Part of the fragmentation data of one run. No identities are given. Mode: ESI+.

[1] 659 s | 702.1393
mz: 702.1427, int: 100.0
mz: 700.4545, int: 19.2
mz: 700.3181, int: 18.7
mz: 699.9548, int: 25.2
mz: 506.3446, int: 19.0
mz: 489.8145, int: 27.9
mz: 487.3407, int: 19.4
mz: 478.5467, int: 21.4
mz: 447.2932, int: 18.3
mz: 335.2264, int: 19.6
mz: 332.8793, int: 19.0
mz: 177.1155, int: 22.5
mz: 146.0905, int: 19.0
mz: 117.0898, int: 24.1

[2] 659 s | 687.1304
mz: 687.1296, int: 54.8
mz: 685.4305, int: 100.0
mz: 681.8864, int: 6.9
mz: 583.3900, int: 9.2
mz: 496.8292, int: 7.4
mz: 487.3099, int: 8.0
mz: 410.2635, int: 8.0
mz: 380.7406, int: 8.6
mz: 357.8941, int: 6.8
mz: 347.4229, int: 7.6
mz: 313.1948, int: 8.3
mz: 233.1777, int: 12.0
mz: 215.1420, int: 9.7
mz: 124.0849, int: 8.0

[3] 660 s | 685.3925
mz: 685.3915, int: 100.0
mz: 682.6887, int: 7.3
mz: 680.4053, int: 7.4
mz: 677.0132, int: 7.0
mz: 621.3712, int: 9.5
mz: 598.8558, int: 7.7
mz: 584.3557, int: 7.3
mz: 554.8483, int: 10.3
mz: 525.8208, int: 8.9
mz: 467.2755, int: 12.1
mz: 409.2712, int: 7.6
mz: 380.2182, int: 8.5
mz: 351.2018, int: 10.1
mz: 319.1859, int: 7.0

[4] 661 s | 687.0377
mz: 687.0364, int: 100.0
mz: 685.3362, int: 39.8
mz: 679.3655, int: 6.0
mz: 496.2622, int: 5.2
mz: 487.2535, int: 5.8
mz: 438.2194, int: 6.3
mz: 429.2276, int: 8.6
mz: 409.7045, int: 6.9
mz: 380.6945, int: 5.2
mz: 380.1860, int: 6.1
mz: 379.1931, int: 6.3
mz: 371.1859, int: 7.7
mz: 331.1616, int: 5.5
mz: 244.1286, int: 6.8

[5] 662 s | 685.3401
mz: 685.3387, int: 100.0
mz: 670.8462, int: 25.0
mz: 641.3430, int: 28.4
mz: 630.2440, int: 23.8
mz: 496.2658, int: 30.5
mz: 467.2436, int: 26.4
mz: 453.2350, int: 21.9
mz: 445.2249, int: 48.8
mz: 438.2258, int: 30.8
mz: 389.2017, int: 26.4
mz: 380.6887, int: 55.8
mz: 380.1882, int: 30.5
mz: 157.0846, int: 36.1
mz: 117.0739, int: 27.9

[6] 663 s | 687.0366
mz: 687.0366, int: 100.0
mz: 685.3395, int: 12.4
mz: 679.3655, int: 4.5
mz: 621.3291, int: 8.1
mz: 564.3000, int: 4.3
mz: 554.2919, int: 4.5
mz: 525.7755, int: 5.9
mz: 409.2012, int: 5.4
mz: 400.2117, int: 4.8
mz: 396.8823, int: 4.4
mz: 389.2007, int: 6.8
mz: 351.1719, int: 5.4
mz: 117.0745, int: 8.6
mz: 101.0814, int: 5.8

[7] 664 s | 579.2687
mz: 579.2663, int: 100.0
mz: 577.3817, int: 14.9
mz: 576.3572, int: 10.3
mz: 460.1413, int: 10.6
mz: 441.1576, int: 10.6
mz: 391.9713, int: 12.5
mz: 374.1848, int: 13.5
mz: 373.1804, int: 17.8
mz: 327.1802, int: 17.1
mz: 295.0281, int: 10.3
mz: 191.9746, int: 10.1
mz: 137.0372, int: 10.8
mz: 111.1051, int: 19.7
mz: 82.9342, int: 13.0

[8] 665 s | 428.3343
mz: 428.3313, int: 100.0
mz: 426.1694, int: 5.3
mz: 369.0310, int: 5.3
mz: 366.1764, int: 5.7
mz: 345.9277, int: 6.2
mz: 334.8925, int: 5.8
mz: 314.2391, int: 5.2
mz: 313.1724, int: 5.3
mz: 284.1361, int: 5.9
mz: 158.9438, int: 11.0
mz: 152.8148, int: 5.7
mz: 144.0631, int: 5.2
mz: 116.0376, int: 5.2
mz: 109.0872, int: 7.4

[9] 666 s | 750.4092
mz: 750.4083, int: 100.0
mz: 746.6410, int: 23.7
mz: 649.8415, int: 19.7
mz: 641.3608, int: 18.2
mz: 584.9680, int: 18.0
mz: 583.2961, int: 16.5
mz: 503.2549, int: 18.8
mz: 496.2608, int: 17.3
mz: 473.9136, int: 18.4
mz: 415.8769, int: 25.1
mz: 397.1992, int: 16.1
mz: 371.1943, int: 29.6
mz: 359.6933, int: 19.7
mz: 89.0485, int: 16.1

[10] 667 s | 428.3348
mz: 428.3335, int: 100.0
mz: 426.3484, int: 7.2
mz: 426.0078, int: 8.3
mz: 358.1889, int: 6.8
mz: 356.1490, int: 6.7
mz: 328.2274, int: 8.0
mz: 327.1875, int: 12.5
mz: 317.1052, int: 6.8
mz: 293.1171, int: 7.2
mz: 226.9237, int: 7.3
mz: 163.0567, int: 8.2
mz: 158.9430, int: 8.9
mz: 107.0709, int: 8.7
mz: 90.9651, int: 8.4

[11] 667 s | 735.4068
mz: 735.4009, int: 100.0
mz: 732.8986, int: 15.0
mz: 687.3625, int: 14.1
mz: 583.3066, int: 9.8
mz: 563.3006, int: 15.7
mz: 525.2788, int: 10.3
mz: 438.2449, int: 11.3
mz: 429.2304, int: 15.3
mz: 380.2023, int: 10.4
mz: 351.6877, int: 10.4
mz: 267.8263, int: 9.4
mz: 233.1493, int: 9.6
mz: 186.1000, int: 17.8
mz: 158.9430, int: 18.4

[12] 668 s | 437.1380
mz: 437.1371, int: 100.0
mz: 435.1364, int: 11.0
mz: 362.0734, int: 11.4
mz: 327.1834, int: 12.5
mz: 326.1805, int: 11.7
mz: 305.1521, int: 11.2
mz: 300.1827, int: 10.7
mz: 285.0994, int: 11.7
mz: 263.0971, int: 11.6
mz: 259.0310, int: 12.8
mz: 158.1316, int: 11.4
mz: 114.8632, int: 11.2
mz: 90.9649, int: 13.5
mz: 56.0489, int: 12.8

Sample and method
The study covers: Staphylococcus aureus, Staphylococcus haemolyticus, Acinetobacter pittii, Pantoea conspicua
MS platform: maXis
Extract: 50% methanol
Method: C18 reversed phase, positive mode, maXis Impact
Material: bacterial isolate extract
Study: Metabolome vs Metagenome Project
